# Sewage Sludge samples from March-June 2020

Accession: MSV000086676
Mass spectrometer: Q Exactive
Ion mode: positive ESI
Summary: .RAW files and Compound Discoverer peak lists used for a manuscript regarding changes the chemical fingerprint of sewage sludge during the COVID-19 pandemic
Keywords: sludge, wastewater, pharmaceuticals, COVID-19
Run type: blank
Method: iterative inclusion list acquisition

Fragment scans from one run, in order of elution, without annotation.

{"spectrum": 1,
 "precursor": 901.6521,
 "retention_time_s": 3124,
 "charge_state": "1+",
 "MZ": [469.329, 455.313, 441.298, 483.344, 92.013, 329.174, 469.397, 92.008, 171.006, 721.362, 121.153],
 "ab": [100, 98, 10, 9, 6, 6, 4, 4, 3, 3, 2]}

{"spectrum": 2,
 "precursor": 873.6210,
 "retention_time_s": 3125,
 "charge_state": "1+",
 "MZ": [455.313, 441.298, 427.281, 469.328, 676.703, 800.810, 468.024, 633.038, 631.589, 75.927, 81.017],
 "ab": [100, 71, 12, 11, 5, 5, 4, 4, 4, 4, 3]}

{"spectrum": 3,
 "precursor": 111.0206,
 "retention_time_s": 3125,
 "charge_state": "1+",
 "MZ": [97.010, 88.005, 106.015, 111.021, 78.995, 87.005],
 "ab": [100, 51, 16, 5, 4, 4]}

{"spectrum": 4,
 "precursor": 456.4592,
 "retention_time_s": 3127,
 "MZ": [456.457, 57.071, 79.022, 177.131, 95.016, 81.001, 135.084, 117.074, 93.037, 438.446, 61.011, 299.275, 317.288, 315.157, 121.068, 133.068, 281.321, 82.905, 92.010, 289.021, 168.945, 71.086],
 "ab": [100, 74, 62, 56, 47, 25, 23, 21, 19, 16, 16, 16, 11, 11, 11, 10, 10, 9, 8, 8, 7, 7]}

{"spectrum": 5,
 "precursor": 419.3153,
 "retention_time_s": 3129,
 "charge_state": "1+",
 "MZ": [149.023, 71.086, 57.071, 85.102, 127.148, 167.034],
 "ab": [100, 66, 39, 37, 3, 3]}

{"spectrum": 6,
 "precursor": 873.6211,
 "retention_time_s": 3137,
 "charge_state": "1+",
 "MZ": [455.313, 441.298, 427.282, 469.327, 455.257, 329.176, 437.759, 473.947, 338.673, 553.391],
 "ab": [100, 88, 11, 9, 4, 4, 4, 4, 4, 3]}

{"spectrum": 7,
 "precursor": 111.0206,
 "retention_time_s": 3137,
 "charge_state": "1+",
 "MZ": [97.010, 88.005, 106.015, 111.021, 79.000, 78.995, 87.005],
 "ab": [100, 41, 18, 6, 3, 3, 3]}

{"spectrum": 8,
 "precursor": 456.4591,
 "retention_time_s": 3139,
 "MZ": [456.457, 57.071, 79.022, 177.131, 95.017, 317.288, 93.037, 121.068, 330.179, 81.001, 143.019, 135.084, 75.929, 137.063, 71.086, 117.073],
 "ab": [100, 47, 36, 32, 31, 13, 13, 11, 10, 9, 8, 8, 7, 7, 7, 6]}

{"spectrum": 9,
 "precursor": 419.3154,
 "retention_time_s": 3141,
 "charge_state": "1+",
 "MZ": [149.023, 71.086, 57.071, 85.102, 127.148, 167.035],
 "ab": [100, 59, 35, 30, 3, 3]}

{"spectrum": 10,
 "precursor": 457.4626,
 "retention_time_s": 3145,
 "MZ": [457.461, 57.071, 95.016, 92.011, 79.022, 405.885],
 "ab": [100, 80, 43, 43, 38, 23]}

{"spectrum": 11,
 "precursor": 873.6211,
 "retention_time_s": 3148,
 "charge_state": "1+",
 "MZ": [455.313, 441.298, 469.329, 427.281],
 "ab": [100, 85, 11, 7]}

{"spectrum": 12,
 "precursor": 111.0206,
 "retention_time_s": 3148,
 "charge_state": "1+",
 "MZ": [97.010, 88.005, 106.015, 111.021, 79.000, 78.995, 57.936, 87.005, 75.929],
 "ab": [100, 44, 16, 7, 4, 4, 3, 2, 2]}

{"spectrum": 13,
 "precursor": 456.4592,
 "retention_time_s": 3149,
 "MZ": [456.458, 57.071, 79.022, 177.131, 95.017, 93.037, 135.084, 81.001, 121.069, 117.074, 316.161, 438.452, 92.012, 96.996, 104.074, 295.680, 61.011, 329.137, 140.120, 71.087],
 "ab": [100, 78, 57, 53, 30, 22, 16, 13, 12, 12, 10, 10, 8, 8, 8, 7, 7, 7, 7, 7]}

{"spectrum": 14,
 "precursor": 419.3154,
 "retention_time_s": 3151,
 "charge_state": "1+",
 "MZ": [149.023, 71.086, 57.071, 85.102, 167.034],
 "ab": [100, 46, 31, 27, 3]}

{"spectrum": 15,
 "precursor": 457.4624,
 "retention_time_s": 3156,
 "MZ": [457.459, 57.071, 79.022, 95.017, 408.139, 351.660, 449.189, 75.970, 75.929, 170.816, 341.306, 132.987, 92.013, 93.963],
 "ab": [100, 54, 30, 24, 17, 16, 16, 16, 15, 15, 15, 14, 14, 13]}

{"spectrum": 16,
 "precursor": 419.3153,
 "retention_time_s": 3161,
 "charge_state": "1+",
 "MZ": [149.024, 71.086, 57.071, 85.102],
 "ab": [100, 50, 31, 28]}

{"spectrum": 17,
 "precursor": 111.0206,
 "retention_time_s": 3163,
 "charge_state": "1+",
 "MZ": [97.010, 88.005, 106.015, 111.021, 87.005, 78.995, 92.012],
 "ab": [100, 42, 16, 5, 4, 3, 2]}

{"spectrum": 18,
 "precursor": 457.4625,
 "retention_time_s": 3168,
 "MZ": [457.462, 92.010, 79.022, 95.016, 57.071, 71.086, 177.131, 136.085, 404.153, 369.027, 241.061, 69.962],
 "ab": [100, 52, 44, 36, 35, 22, 21, 20, 20, 19, 17, 16]}

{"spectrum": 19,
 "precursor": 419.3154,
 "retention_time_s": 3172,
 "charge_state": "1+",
 "MZ": [149.023, 71.086, 57.071, 85.102, 167.034],
 "ab": [100, 45, 29, 24, 2]}

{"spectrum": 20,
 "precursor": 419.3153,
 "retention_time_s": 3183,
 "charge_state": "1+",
 "MZ": [149.023, 71.086, 57.071, 85.102, 167.034, 127.148, 392.946, 53.003],
 "ab": [100, 56, 34, 33, 3, 3, 2, 2]}

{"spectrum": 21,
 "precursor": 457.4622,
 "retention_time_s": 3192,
 "MZ": [457.461, 57.071, 437.944, 384.229, 121.010, 277.077, 134.055, 186.089, 157.799, 130.981],
 "ab": [100, 50, 31, 29, 29, 28, 27, 27, 27, 24]}

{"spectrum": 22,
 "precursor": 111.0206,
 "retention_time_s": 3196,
 "MZ": [97.010, 88.005, 106.015, 111.021, 78.995, 79.000],
 "ab": [100, 44, 16, 5, 3, 2]}

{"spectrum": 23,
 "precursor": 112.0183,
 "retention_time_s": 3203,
 "MZ": [98.008, 89.003, 107.013, 50.898],
 "ab": [100, 40, 15, 5]}

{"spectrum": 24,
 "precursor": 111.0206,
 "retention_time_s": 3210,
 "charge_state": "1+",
 "MZ": [97.010, 88.005, 106.015, 87.005, 111.021, 78.995],
 "ab": [100, 44, 18, 5, 5, 3]}

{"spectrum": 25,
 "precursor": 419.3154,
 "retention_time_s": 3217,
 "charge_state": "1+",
 "MZ": [149.023, 71.086, 57.071, 85.102, 75.931, 318.015, 134.958, 415.307],
 "ab": [100, 35, 26, 21, 2, 2, 2, 2]}

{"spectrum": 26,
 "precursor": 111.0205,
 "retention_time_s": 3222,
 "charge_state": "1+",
 "MZ": [97.010, 88.005, 106.015, 111.021, 78.995],
 "ab": [100, 47, 15, 7, 4]}

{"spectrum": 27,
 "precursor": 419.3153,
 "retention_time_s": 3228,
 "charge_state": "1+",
 "MZ": [149.024, 71.086, 57.071, 85.102, 170.884, 75.931, 394.847, 59.956],
 "ab": [100, 58, 39, 31, 4, 4, 3, 3]}

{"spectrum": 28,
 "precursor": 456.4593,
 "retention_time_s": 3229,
 "MZ": [456.457, 57.071, 79.022, 95.017, 177.131, 71.086, 93.037, 117.074, 81.001, 135.084, 317.287, 299.278, 133.068, 438.449, 92.010, 354.366, 387.894, 231.918],
 "ab": [100, 48, 45, 44, 40, 30, 26, 26, 23, 20, 20, 19, 16, 16, 16, 15, 13, 13]}

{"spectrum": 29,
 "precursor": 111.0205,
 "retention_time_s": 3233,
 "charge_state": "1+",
 "MZ": [97.010, 88.005, 106.015, 111.021, 78.995, 87.005, 75.928],
 "ab": [100, 41, 19, 6, 4, 3, 2]}

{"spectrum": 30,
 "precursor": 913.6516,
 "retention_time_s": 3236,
 "MZ": [469.329, 467.314, 92.010, 329.173, 455.313, 683.528, 864.693, 400.866, 488.246, 691.949, 832.899, 69.103, 189.015, 75.930],
 "ab": [100, 97, 17, 14, 8, 8, 8, 7, 7, 7, 7, 6, 6, 6]}
